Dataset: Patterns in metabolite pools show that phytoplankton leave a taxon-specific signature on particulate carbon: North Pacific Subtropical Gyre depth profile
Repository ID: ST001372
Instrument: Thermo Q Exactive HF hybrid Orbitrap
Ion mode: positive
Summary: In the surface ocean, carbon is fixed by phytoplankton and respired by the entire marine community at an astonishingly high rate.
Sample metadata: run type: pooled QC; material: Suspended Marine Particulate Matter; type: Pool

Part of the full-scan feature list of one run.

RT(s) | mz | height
306 | 443.192 | 2.5e4
306 | 489.936 | 1.1e5
306 | 156.991 | 9.9e4
306 | 506.261 | 2.2e4
307 | 111.021 | 1.9e5
307 | 99.014 | 2.3e4
307 | 245.139 | 7.3e4
307 | 227.128 | 4.0e4
307 | 285.131 | 2.4e4
307 | 195.082 | 7.6e4
307 | 332.171 | 2.6e4
307 | 268.086 | 2.3e4
308 | 149.096 | 2.0e4
308 | 155.060 | 2.3e4
309 | 497.204 | 2.0e4
310 | 505.227 | 2.6e4
310 | 371.132 | 4.2e4
310 | 318.182 | 3.6e4
310 | 366.176 | 2.6e4
311 | 480.601 | 5.4e4
311 | 141.984 | 2.3e4
312 | 585.331 | 2.1e4
312 | 393.266 | 2.0e4
314 | 214.065 | 2.0e4
315 | 111.021 | 2.0e5
316 | 448.717 | 6.4e4
316 | 99.014 | 2.3e4
317 | 276.984 | 2.5e4
318 | 433.249 | 4.4e4
318 | 184.133 | 2.2e4
319 | 195.123 | 8.2e4
319 | 401.181 | 4.8e4
319 | 535.239 | 3.1e4
319 | 183.989 | 2.1e4
319 | 656.350 | 4.2e4
320 | 150.085 | 8.7e4
320 | 464.250 | 4.3e4
320 | 494.260 | 3.2e4
320 | 472.276 | 2.3e4
320 | 480.281 | 2.3e4
320 | 233.079 | 9.8e4
321 | 149.060 | 8.6e4
321 | 188.564 | 7.1e4
321 | 105.034 | 1.9e4
321 | 217.105 | 5.9e4
321 | 211.097 | 1.9e4
322 | 169.977 | 2.7e5
322 | 431.192 | 2.3e4
325 | 151.092 | 6.4e4
325 | 195.123 | 6.2e4
325 | 318.182 | 2.8e4
326 | 111.021 | 1.9e5
326 | 195.123 | 6.5e4
326 | 274.202 | 2.0e4
327 | 156.991 | 9.8e4
327 | 816.381 | 2.8e4
327 | 146.060 | 2.3e4
327 | 363.228 | 4.8e4
328 | 99.014 | 1.9e4
328 | 141.984 | 2.0e4
329 | 599.839 | 2.2e4
330 | 136.022 | 8.5e4
330 | 473.200 | 2.9e4
331 | 663.868 | 5.4e4
331 | 406.244 | 2.4e4
332 | 552.303 | 5.2e4
332 | 524.271 | 2.3e4
333 | 141.047 | 4.7e4
333 | 489.234 | 4.4e4
333 | 400.241 | 3.6e4
333 | 540.303 | 4.0e4
333 | 477.234 | 3.1e4
335 | 472.770 | 3.9e4
335 | 339.158 | 2.4e4
336 | 521.807 | 3.2e4
336 | 90.526 | 1.4e5
336 | 111.985 | 5.4e4
336 | 296.141 | 3.4e4
336 | 111.522 | 2.0e4
337 | 183.989 | 2.6e4
337 | 143.040 | 1.5e5
337 | 415.158 | 9.0e4
337 | 410.203 | 7.7e4
337 | 656.350 | 7.2e4
337 | 604.319 | 3.9e4
337 | 438.234 | 2.5e4
337 | 609.274 | 1.9e4
337 | 111.021 | 2.0e5
337 | 195.123 | 8.5e4
337 | 342.191 | 3.8e4
337 | 99.014 | 2.5e4
338 | 141.984 | 2.4e4
338 | 612.324 | 2.1e4
339 | 243.088 | 4.4e4
339 | 249.095 | 3.0e4
340 | 549.255 | 2.5e4
340 | 475.326 | 2.1e4
340 | 156.991 | 1.0e5
340 | 453.344 | 8.5e4
340 | 183.989 | 2.6e4
340 | 141.984 | 2.5e4
342 | 415.158 | 7.7e4
342 | 410.203 | 6.4e4
342 | 438.234 | 2.1e4
344 | 352.197 | 8.0e4
344 | 357.152 | 4.9e4
344 | 183.989 | 2.4e4
345 | 156.991 | 1.0e5
345 | 286.201 | 3.0e4
345 | 400.187 | 2.4e4
346 | 683.806 | 2.1e4
347 | 332.705 | 2.6e4
347 | 591.266 | 2.1e4
349 | 487.219 | 2.8e4
349 | 220.133 | 2.5e4
349 | 352.166 | 2.4e4
349 | 479.179 | 6.9e4
350 | 183.989 | 2.6e4
350 | 494.297 | 2.5e4
351 | 216.096 | 5.4e4
351 | 189.055 | 5.3e4
351 | 99.014 | 2.4e4
352 | 156.991 | 9.9e4
352 | 353.160 | 2.9e4
352 | 416.228 | 2.5e4
352 | 207.143 | 2.0e4
352 | 141.984 | 2.4e4
354 | 188.564 | 7.9e4
354 | 297.189 | 2.9e4
354 | 111.021 | 2.3e5
355 | 273.207 | 2.7e4
356 | 113.024 | 1.2e5
356 | 195.123 | 8.6e4
356 | 141.047 | 7.8e4
356 | 111.044 | 7.2e4
356 | 96.045 | 5.5e4
356 | 216.096 | 5.5e4
356 | 110.061 | 4.9e4
356 | 126.055 | 4.3e4
356 | 714.347 | 3.1e4
356 | 214.064 | 3.0e4
356 | 99.014 | 2.6e4
356 | 115.039 | 2.4e4
356 | 111.522 | 2.0e4
356 | 188.564 | 7.6e4
356 | 442.259 | 7.4e4
357 | 111.021 | 2.0e5
357 | 552.302 | 3.8e4
358 | 453.344 | 1.4e5
358 | 475.326 | 5.1e4
358 | 227.176 | 4.0e4
358 | 459.352 | 3.1e4
358 | 533.070 | 3.0e4
358 | 531.073 | 2.6e4
358 | 498.402 | 2.1e4
358 | 489.234 | 2.1e4
358 | 183.989 | 2.8e4
358 | 209.081 | 8.3e4
358 | 350.197 | 4.1e4
359 | 156.991 | 1.0e5
359 | 232.097 | 3.6e4
359 | 514.287 | 3.3e5
359 | 111.021 | 1.9e5
359 | 519.242 | 1.6e5
359 | 497.260 | 9.6e4
359 | 542.318 | 6.2e4
361 | 220.133 | 3.0e4
362 | 352.166 | 2.2e4
362 | 610.344 | 2.3e4
363 | 110.060 | 2.7e5
363 | 113.060 | 2.7e5
363 | 141.047 | 1.8e5
363 | 129.055 | 1.6e5
363 | 96.045 | 1.5e5
363 | 99.045 | 1.2e5
363 | 126.055 | 1.2e5
363 | 113.024 | 1.1e5
363 | 195.123 | 1.1e5
363 | 130.087 | 1.0e5
363 | 112.076 | 9.9e4
363 | 98.061 | 9.4e4
363 | 102.055 | 5.9e4
363 | 124.040 | 5.6e4
363 | 125.060 | 5.5e4
363 | 128.071 | 4.4e4
363 | 164.921 | 4.4e4
363 | 109.029 | 4.0e4
363 | 115.039 | 4.0e4
363 | 183.989 | 3.7e4
363 | 114.055 | 3.1e4
363 | 143.070 | 3.0e4
363 | 138.055 | 2.9e4
363 | 142.086 | 2.8e4
363 | 177.055 | 2.6e4
363 | 122.060 | 2.5e4
363 | 96.081 | 2.2e4
363 | 121.065 | 1.9e4
364 | 240.139 | 3.6e4
364 | 188.564 | 7.1e4
364 | 141.983 | 2.2e4
364 | 594.313 | 2.4e4
365 | 111.021 | 1.9e5
365 | 682.365 | 2.0e4
366 | 320.171 | 3.8e4
366 | 325.126 | 3.0e4
366 | 99.014 | 2.4e4
366 | 654.334 | 2.0e4
366 | 531.244 | 2.9e4
366 | 619.297 | 2.5e4
367 | 197.993 | 2.4e4
367 | 477.306 | 2.8e4
369 | 397.190 | 1.9e4
369 | 670.366 | 3.0e4
370 | 111.021 | 2.3e5
370 | 607.297 | 3.0e4
370 | 199.988 | 3.5e5
370 | 156.991 | 1.1e5
370 | 288.217 | 3.0e4
371 | 201.150 | 6.2e4
371 | 183.989 | 2.7e4
372 | 144.138 | 2.4e4
373 | 397.147 | 2.0e4
373 | 236.165 | 3.1e4
373 | 214.064 | 2.3e4
374 | 508.276 | 2.1e4
374 | 141.984 | 2.3e4
375 | 123.049 | 9.7e4
375 | 188.564 | 7.2e4
375 | 675.305 | 2.4e4
375 | 183.140 | 1.9e4
376 | 202.144 | 2.4e4
377 | 283.718 | 1.7e5
377 | 183.989 | 1.4e5
377 | 566.429 | 1.4e5
377 | 167.994 | 9.6e4
377 | 588.410 | 3.2e4
377 | 611.486 | 3.2e4
377 | 572.437 | 3.0e4
378 | 162.068 | 2.1e4
379 | 360.191 | 2.0e4
382 | 198.149 | 6.6e4
382 | 296.141 | 4.3e4
382 | 624.360 | 3.9e4
382 | 216.160 | 3.1e4
382 | 545.260 | 2.0e4
382 | 156.991 | 9.9e4
382 | 561.292 | 2.5e4
382 | 127.050 | 2.1e5
382 | 126.055 | 1.5e5
382 | 111.044 | 1.4e5
382 | 130.087 | 1.2e5
382 | 195.123 | 1.2e5
382 | 110.061 | 1.0e5
382 | 115.039 | 9.4e4
382 | 99.045 | 7.9e4
382 | 96.045 | 7.1e4
382 | 218.157 | 6.6e4
382 | 98.061 | 6.5e4
382 | 102.055 | 6.2e4
382 | 128.071 | 5.5e4
382 | 112.076 | 4.8e4
382 | 109.029 | 4.4e4
382 | 114.055 | 4.1e4
382 | 113.071 | 4.0e4
382 | 111.056 | 3.9e4
382 | 112.087 | 3.6e4
382 | 132.102 | 3.2e4
382 | 128.082 | 3.1e4
382 | 115.051 | 3.1e4
382 | 113.035 | 3.0e4
382 | 138.055 | 3.0e4
382 | 201.146 | 2.8e4
382 | 142.086 | 2.8e4
382 | 183.140 | 2.1e4
382 | 103.051 | 2.0e4
383 | 536.308 | 2.1e4
383 | 622.344 | 2.4e4
384 | 559.276 | 2.2e4
385 | 141.051 | 2.0e5
385 | 180.073 | 1.8e5
385 | 182.033 | 1.6e5
385 | 125.038 | 1.3e5
385 | 153.033 | 1.2e5
385 | 260.002 | 4.3e4
385 | 111.044 | 3.3e5
385 | 109.029 | 1.7e5
385 | 195.123 | 1.3e5
385 | 99.045 | 7.4e4
385 | 115.039 | 4.7e4
385 | 129.055 | 4.7e4
385 | 113.024 | 4.6e4
385 | 141.983 | 2.4e4
386 | 111.021 | 2.1e5
386 | 183.989 | 3.2e4
387 | 505.770 | 3.0e4
387 | 216.096 | 5.1e4
387 | 99.014 | 2.8e4
387 | 185.024 | 2.7e4
387 | 141.984 | 2.5e4
388 | 224.165 | 2.5e4
388 | 111.522 | 2.0e4
389 | 184.170 | 1.4e5
389 | 520.220 | 2.0e4
389 | 177.091 | 2.2e4
390 | 127.039 | 3.4e5
390 | 141.047 | 1.1e5
390 | 110.060 | 5.8e4
390 | 129.055 | 2.1e4
390 | 149.096 | 2.0e4
391 | 111.021 | 2.3e5
391 | 156.991 | 1.0e5
391 | 171.035 | 1.9e4
392 | 591.263 | 3.0e5
392 | 569.281 | 1.4e5
392 | 614.339 | 6.9e4
392 | 151.076 | 4.5e4
392 | 304.117 | 2.4e4
394 | 183.989 | 4.2e4
395 | 156.991 | 1.0e5
396 | 195.123 | 8.1e4
397 | 141.984 | 2.5e4
398 | 183.989 | 3.7e4
399 | 209.202 | 4.4e4
400 | 156.991 | 1.0e5
400 | 343.212 | 3.2e4
400 | 183.989 | 2.9e4
400 | 99.014 | 2.9e4
400 | 233.872 | 2.1e4
400 | 556.297 | 3.8e4
400 | 561.253 | 3.0e4
401 | 340.260 | 3.2e5
401 | 679.513 | 9.1e4
401 | 193.123 | 4.8e4
401 | 280.158 | 3.5e4
401 | 701.495 | 2.2e4
401 | 359.233 | 2.2e4
401 | 685.521 | 2.1e4
401 | 175.112 | 3.0e4
402 | 163.112 | 4.3e4
402 | 199.988 | 3.2e5
402 | 205.086 | 3.4e4
403 | 141.984 | 2.2e4
403 | 426.241 | 2.0e4
404 | 288.217 | 1.3e5
404 | 111.522 | 2.0e4
404 | 183.989 | 3.8e4
404 | 416.265 | 2.9e4
404 | 353.196 | 2.5e4
405 | 156.991 | 1.1e5
405 | 216.096 | 4.8e4
405 | 282.131 | 2.5e4
406 | 141.984 | 2.5e4
406 | 153.128 | 2.2e4
407 | 425.311 | 4.3e4
408 | 199.988 | 3.6e5
408 | 127.039 | 2.5e5
408 | 151.035 | 1.9e5
408 | 195.123 | 1.2e5
408 | 141.047 | 5.6e4
408 | 126.055 | 3.4e4
408 | 260.149 | 2.9e4
408 | 153.033 | 2.6e4
408 | 187.115 | 2.5e4
408 | 442.338 | 7.1e4
408 | 111.522 | 2.1e4
409 | 188.564 | 8.0e4
409 | 447.293 | 3.4e4
409 | 156.991 | 1.1e5
409 | 363.181 | 2.5e4
409 | 197.020 | 2.2e4
410 | 307.118 | 9.5e4
410 | 291.159 | 3.8e4
410 | 124.041 | 4.1e4
411 | 101.985 | 2.1e4
412 | 99.014 | 2.8e4
412 | 111.021 | 2.3e5
412 | 199.988 | 3.1e5
413 | 302.212 | 6.1e4
414 | 156.991 | 1.1e5
414 | 133.084 | 4.2e4
414 | 134.090 | 4.0e4
414 | 111.522 | 2.2e4
415 | 183.989 | 3.1e4
417 | 261.110 | 4.4e4
417 | 318.264 | 2.4e4
417 | 141.984 | 3.0e4
418 | 199.988 | 3.3e5
418 | 396.802 | 1.6e5
418 | 141.047 | 7.9e4
419 | 111.021 | 2.2e5
419 | 183.989 | 3.0e4
419 | 123.046 | 2.1e4
420 | 338.091 | 3.9e4
420 | 99.014 | 2.8e4
421 | 123.049 | 1.3e5
421 | 111.021 | 2.3e5
421 | 241.104 | 1.2e5
421 | 148.106 | 4.0e4
421 | 147.100 | 2.7e4
422 | 123.046 | 2.0e4
